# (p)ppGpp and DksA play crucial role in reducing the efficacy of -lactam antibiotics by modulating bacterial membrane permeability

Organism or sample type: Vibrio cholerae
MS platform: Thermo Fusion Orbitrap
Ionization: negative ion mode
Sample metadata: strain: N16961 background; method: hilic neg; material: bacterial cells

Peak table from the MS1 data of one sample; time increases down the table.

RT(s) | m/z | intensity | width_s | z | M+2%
258 | 130.9573 | 1.2e4 | 64 | - | -
258 | 285.7834 | 1.1e4 | 55 | - | -
258 | 357.7189 | 9.3e3 | 55 | - | -
258 | 118.9693 | 8.0e3 | 64 | - | -
258 | 491.6073 | 6.6e3 | 28 | - | -
258 | 302.8668 | 6.5e3 | 55 | - | -
258 | 213.8798 | 6.3e3 | 37 | - | -
258 | 376.7993 | 5.9e3 | 27 | - | -
258 | 207.1391 | 5.4e3 | 11 | - | -
258 | 270.7907 | 5.3e3 | 32 | - | -
258 | 202.8921 | 5.0e3 | 18 | - | -
260 | 184.8314 | 3.4e4 | 67 | - | -
260 | 144.0453 | 1.4e4 | 147 | - | -
260 | 359.1251 | 1.3e4 | 9 | - | -
260 | 361.7133 | 1.0e4 | 57 | - | -
260 | 372.2142 | 9.8e3 | 18 | - | -
260 | 351.9877 | 6.5e3 | 23 | - | -
260 | 342.9999 | 6.1e3 | 25 | - | -
260 | 99.0450 | 5.7e3 | 23 | - | -
262 | 314.7259 | 2.4e4 | 53 | - | -
262 | 554.4949 | 1.7e4 | 37 | - | -
262 | 706.3547 | 1.7e4 | 39 | - | -
262 | 614.4507 | 1.5e4 | 35 | - | -
262 | 708.3520 | 1.4e4 | 39 | - | -
262 | 186.8285 | 1.1e4 | 60 | - | -
262 | 283.7862 | 1.1e4 | 57 | - | -
262 | 509.5786 | 9.4e3 | 34 | - | -
262 | 507.5811 | 8.1e3 | 51 | - | -
262 | 972.1344 | 7.9e3 | 37 | - | -
262 | 676.4039 | 7.4e3 | 35 | - | -
262 | 970.1370 | 7.2e3 | 30 | - | -
262 | 344.7232 | 6.6e3 | 30 | - | -
262 | 302.7462 | 6.5e3 | 35 | - | -
262 | 118.0409 | 6.0e3 | 51 | - | -
262 | 288.1567 | 5.4e3 | 11 | - | -
262 | 717.3999 | 5.0e3 | 18 | - | -
263 | 260.7615 | 4.6e4 | 57 | - | -
263 | 336.6916 | 2.7e4 | 57 | - | -
263 | 484.5568 | 2.5e4 | 39 | - | -
263 | 556.4921 | 2.4e4 | 37 | - | -
263 | 242.7903 | 2.3e4 | 57 | - | -
263 | 284.0817 | 2.1e4 | 30 | - | -
263 | 690.3807 | 2.0e4 | 35 | - | -
263 | 466.5852 | 1.8e4 | 37 | - | -
263 | 704.3574 | 1.5e4 | 58 | - | -
263 | 478.5651 | 1.3e4 | 50 | - | -
263 | 692.3780 | 1.2e4 | 41 | - | -
263 | 544.5128 | 1.1e4 | 30 | - | -
263 | 486.5541 | 1.1e4 | 43 | - | -
263 | 628.4275 | 1.1e4 | 44 | - | -
263 | 634.4194 | 1.1e4 | 35 | - | -
263 | 686.3863 | 9.8e3 | 34 | - | -
263 | 766.3104 | 9.1e3 | 32 | - | -
263 | 782.2845 | 9.0e3 | 18 | - | -
263 | 778.2898 | 7.9e3 | 32 | - | -
263 | 417.1015 | 7.2e3 | 25 | - | -
263 | 169.8771 | 6.5e3 | 94 | - | -
263 | 284.8954 | 6.0e3 | 14 | - | -
263 | 567.5373 | 5.9e3 | 32 | - | -
263 | 748.3397 | 5.2e3 | 25 | - | -
265 | 256.7672 | 5.4e4 | 58 | - | -
265 | 112.8970 | 1.6e4 | 57 | - | -
265 | 392.6527 | 1.6e4 | 39 | - | -
265 | 320.7174 | 1.4e4 | 41 | - | -
265 | 468.5826 | 1.3e4 | 37 | - | -
265 | 538.5205 | 1.3e4 | 39 | - | -
265 | 398.1307 | 9.9e3 | 32 | - | -
265 | 222.0304 | 8.5e3 | 39 | - | -
265 | 672.4097 | 8.0e3 | 41 | - | -
265 | 984.1142 | 7.6e3 | 37 | - | -
265 | 124.0402 | 6.8e3 | 62 | - | -
265 | 314.7310 | 6.7e3 | 32 | - | -
265 | 462.5910 | 6.6e3 | 27 | - | -
265 | 219.8455 | 6.6e3 | 89 | - | -
265 | 340.7287 | 6.3e3 | 50 | - | -
267 | 214.0488 | 2.6e4 | 34 | - | -
267 | 688.3834 | 1.7e4 | 53 | - | -
267 | 163.0400 | 1.4e4 | 18 | - | -
267 | 986.1115 | 1.0e4 | 35 | - | -
267 | 388.6583 | 9.7e3 | 39 | - | -
267 | 166.8605 | 8.3e3 | 71 | - | -
267 | 500.6592 | 7.0e3 | 37 | - | -
267 | 338.6890 | 7.0e3 | 51 | - | -
267 | 226.9366 | 6.9e3 | 30 | - | -
267 | 636.4166 | 6.4e3 | 14 | - | -
267 | 433.6486 | 6.3e3 | 53 | - | -
267 | 108.0214 | 6.2e3 | 46 | - | -
267 | 326.7518 | 6.1e3 | 35 | - | -
269 | 206.0170 | 1.0e4 | 34 | - | -
269 | 280.8117 | 7.7e3 | 39 | - | -
269 | 598.4773 | 6.4e3 | 46 | - | -
269 | 522.5478 | 6.1e3 | 12 | - | -
269 | 585.5087 | 5.9e3 | 20 | - | -
269 | 356.7416 | 5.9e3 | 32 | - | -
269 | 165.0224 | 5.8e3 | 46 | - | -
269 | 511.5758 | 5.2e3 | 32 | - | -
269 | 450.6115 | 5.0e3 | 34 | - | -
270 | 358.1986 | 3.4e4 | 18 | 1 | -
270 | 188.0460 | 1.0e4 | 34 | - | -
270 | 764.3133 | 9.2e3 | 34 | - | -
270 | 198.0748 | 7.0e3 | 28 | - | -
270 | 355.1091 | 6.3e3 | 25 | - | -
270 | 293.0033 | 4.8e3 | 28 | - | -
272 | 408.6269 | 3.0e4 | 53 | - | -
272 | 349.1254 | 2.9e4 | 7 | - | -
272 | 201.9679 | 2.3e4 | 9 | - | -
272 | 390.6553 | 1.7e4 | 39 | - | -
272 | 185.9939 | 1.4e4 | 7 | - | -
272 | 988.1086 | 1.0e4 | 51 | - | -
272 | 300.7491 | 9.8e3 | 51 | - | -
272 | 351.1776 | 8.8e3 | 23 | - | -
272 | 405.9218 | 6.2e3 | 12 | - | -
272 | 760.3196 | 6.0e3 | 20 | - | -
272 | 502.6567 | 5.7e3 | 23 | - | -
272 | 281.0363 | 5.4e3 | 16 | - | -
272 | 403.9248 | 5.0e3 | 18 | - | -
274 | 330.6998 | 5.1e4 | 55 | - | -
274 | 406.6296 | 3.5e4 | 51 | - | -
274 | 482.5594 | 3.4e4 | 43 | - | -
274 | 480.5622 | 3.0e4 | 46 | - | -
274 | 318.7202 | 3.0e4 | 57 | - | -
274 | 558.4893 | 2.1e4 | 35 | - | -
274 | 217.1194 | 1.9e4 | 19 | - | -
274 | 616.4479 | 1.9e4 | 37 | - | -
274 | 464.5877 | 1.8e4 | 39 | - | -
274 | 540.5178 | 1.8e4 | 39 | - | -
274 | 410.6241 | 1.8e4 | 53 | - | -
274 | 542.5152 | 1.7e4 | 37 | - | -
274 | 404.6324 | 1.7e4 | 43 | - | -
274 | 632.4221 | 1.6e4 | 48 | - | -
274 | 630.4249 | 1.5e4 | 43 | - | -
274 | 262.7589 | 1.4e4 | 46 | - | -
274 | 244.7875 | 1.2e4 | 55 | - | -
274 | 394.6500 | 1.2e4 | 37 | - | -
274 | 560.4867 | 1.1e4 | 43 | - | -
274 | 674.4068 | 1.1e4 | 34 | - | -
274 | 702.3601 | 9.9e3 | 48 | - | -
274 | 338.0187 | 9.5e3 | 28 | - | -
274 | 618.4452 | 9.5e3 | 44 | - | -
274 | 612.4537 | 9.4e3 | 46 | - | -
274 | 464.0150 | 9.4e3 | 25 | - | -
274 | 762.3163 | 8.9e3 | 30 | - | -
274 | 694.3750 | 8.7e3 | 39 | - | -
274 | 412.6216 | 8.4e3 | 51 | - | -
274 | 780.2873 | 8.0e3 | 30 | - | -
274 | 710.3493 | 7.5e3 | 35 | - | -
274 | 470.5800 | 7.4e3 | 32 | - | -
274 | 583.5113 | 6.9e3 | 41 | - | -
274 | 466.0122 | 6.8e3 | 19 | - | -
274 | 336.0952 | 6.4e3 | 23 | - | -
274 | 992.1027 | 6.3e3 | 35 | - | -
274 | 536.5238 | 6.0e3 | 12 | - | -
274 | 276.8642 | 4.8e3 | 27 | - | -
276 | 354.1057 | 3.7e4 | 30 | - | -
276 | 390.0825 | 3.6e4 | 28 | 1 | 35
276 | 204.0199 | 3.2e4 | 34 | - | -
276 | 238.0044 | 2.6e4 | 39 | - | -
276 | 248.0332 | 1.8e4 | 37 | - | -
276 | 173.0818 | 1.1e4 | 18 | - | -
276 | 240.0015 | 1.0e4 | 37 | - | -
276 | 600.4746 | 6.1e3 | 37 | - | -
276 | 329.9922 | 5.9e3 | 14 | - | -
276 | 364.8952 | 5.9e3 | 18 | - | -
276 | 277.0154 | 4.9e3 | 19 | - | -
277 | 266.0883 | 3.7e4 | 37 | 1 | -
277 | 147.0450 | 3.4e4 | 35 | - | -
277 | 228.0644 | 2.9e4 | 35 | - | -
277 | 135.0298 | 1.8e4 | 35 | - | -
277 | 300.0090 | 1.1e4 | 51 | - | -
277 | 132.0915 | 7.7e3 | 43 | - | -
277 | 385.1619 | 5.9e3 | 19 | - | -
279 | 280.1040 | 5.4e4 | 46 | 1 | -
279 | 262.0489 | 1.9e4 | 34 | - | -
279 | 212.0905 | 9.0e3 | 28 | - | -
279 | 729.6748 | 6.7e3 | 21 | - | -
281 | 302.0070 | 1.2e4 | 53 | - | -
281 | 613.7919 | 9.4e3 | 25 | - | -
281 | 100.0402 | 8.3e3 | 35 | - | -
281 | 727.6773 | 8.1e3 | 21 | - | -
281 | 503.1745 | 6.8e3 | 16 | - | -
281 | 655.7421 | 6.2e3 | 18 | - | -
281 | 447.1636 | 4.8e3 | 9 | - | -
283 | 505.8794 | 4.2e4 | 25 | 1 | 52
283 | 581.8092 | 1.3e4 | 23 | - | -
283 | 675.7446 | 1.0e4 | 23 | - | -
283 | 563.8382 | 1.0e4 | 25 | - | -
283 | 653.7448 | 9.3e3 | 18 | - | -
283 | 257.0565 | 9.1e3 | 51 | - | -
283 | 403.3068 | 8.6e3 | 94 | - | -
283 | 451.1351 | 8.5e3 | 21 | - | -
283 | 376.0200 | 7.8e3 | 34 | - | -
283 | 839.5838 | 7.8e3 | 21 | - | -
283 | 419.0130 | 6.7e3 | 23 | - | -
283 | 288.1567 | 6.5e3 | 12 | - | -
283 | 767.6482 | 6.1e3 | 16 | - | -
283 | 637.7706 | 5.4e3 | 19 | - | -
283 | 424.0047 | 5.4e3 | 23 | - | -
285 | 303.0503 | 5.5e4 | 9 | - | -
285 | 274.0934 | 3.7e4 | 7 | - | -
285 | 374.2451 | 3.2e4 | 23 | - | -
